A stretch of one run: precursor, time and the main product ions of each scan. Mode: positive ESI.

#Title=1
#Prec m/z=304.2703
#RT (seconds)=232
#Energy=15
# mass, Abund
91.0458, 35
144.0700, 6
212.2170, 68
213.2211, 15
250.9419, 3
293.1371, 3
304.2706, 100
END

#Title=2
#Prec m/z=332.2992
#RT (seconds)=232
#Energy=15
# mass, Abund
91.0460, 20
240.2456, 48
241.2488, 8
332.2994, 100
END

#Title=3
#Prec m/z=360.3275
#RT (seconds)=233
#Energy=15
# mass, Abund
91.0460, 23
268.2733, 39
269.2773, 13
360.3275, 100
END

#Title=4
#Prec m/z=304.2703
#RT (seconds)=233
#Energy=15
# mass, Abund
58.0618, 3
91.0459, 33
92.0496, 3
146.0654, 2
176.1010, 2
178.9869, 2
183.0503, 3
212.2158, 42
213.2213, 9
239.1289, 2
248.0901, 2
250.9430, 2
266.9741, 2
304.2704, 100
END

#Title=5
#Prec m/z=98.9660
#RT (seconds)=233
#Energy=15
# mass, Abund
65.6400, 94
67.9927, 100
END

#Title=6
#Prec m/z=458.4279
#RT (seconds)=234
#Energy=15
# mass, Abund
74.8978, 4
198.2000, 7
212.2135, 25
212.2190, 10
212.9621, 5
213.2166, 4
213.2226, 4
278.2054, 5
352.2951, 3
366.3684, 40
366.3745, 73
367.3811, 16
378.9824, 7
383.2379, 5
398.6925, 4
404.7993, 4
427.7493, 4
458.4285, 100
END

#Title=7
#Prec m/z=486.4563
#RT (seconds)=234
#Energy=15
# mass, Abund
91.0455, 4
133.1140, 4
164.0466, 4
212.2162, 10
212.2218, 10
240.2447, 25
241.2487, 7
283.1717, 7
298.7997, 6
334.2427, 8
345.9165, 5
374.7526, 5
394.4002, 63
395.4057, 22
396.4124, 4
469.1169, 5
474.1194, 4
486.4559, 100
END

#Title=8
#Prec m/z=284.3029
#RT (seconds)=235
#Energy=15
# mass, Abund
132.0739, 6
134.0538, 6
161.8898, 7
166.0656, 7
169.9634, 12
175.2195, 10
192.9598, 8
204.9632, 7
205.0534, 9
205.8115, 9
210.0676, 6
215.1097, 6
223.0927, 17
226.1936, 11
242.0991, 7
243.1445, 5
282.2557, 11
284.3038, 100
END

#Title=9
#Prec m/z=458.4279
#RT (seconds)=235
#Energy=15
# mass, Abund
58.0598, 2
91.0456, 3
138.0883, 1
143.0701, 1
198.2046, 2
212.2164, 12
216.0121, 2
296.2683, 1
325.7253, 1
345.2868, 2
351.7701, 1
358.9096, 1
366.3718, 27
366.3824, 8
366.6976, 1
367.3748, 9
367.3843, 4
458.4268, 100
END

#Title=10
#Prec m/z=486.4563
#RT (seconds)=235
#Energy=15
# mass, Abund
92.0494, 2
176.2083, 2
198.2024, 6
198.8420, 2
212.2132, 6
212.2187, 7
213.2236, 3
213.2476, 3
213.7975, 6
240.2434, 17
394.3979, 27
394.4131, 4
395.1768, 2
395.4005, 7
395.4106, 3
396.4075, 4
470.3616, 3
486.4539, 100
END

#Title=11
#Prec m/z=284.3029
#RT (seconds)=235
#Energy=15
# mass, Abund
67.0480, 3
123.1031, 2
151.0894, 5
163.0789, 5
199.0671, 4
200.1555, 3
202.9433, 4
227.1106, 4
230.2804, 3
243.0761, 5
252.0575, 4
253.0441, 6
253.9210, 3
267.0522, 3
284.3018, 100
END

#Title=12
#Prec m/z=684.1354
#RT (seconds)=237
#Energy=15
# mass, Abund
73.0407, 12
147.0514, 42
207.0125, 60
221.0640, 52
266.9714, 25
267.9764, 13
281.0256, 19
340.9842, 100
341.9847, 52
342.9827, 26
355.0358, 56
356.0404, 19
357.0258, 22
400.9445, 24
429.0456, 47
430.0471, 36
431.0461, 21
684.1345, 45
END

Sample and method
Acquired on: Waters SYNAPT G2-S
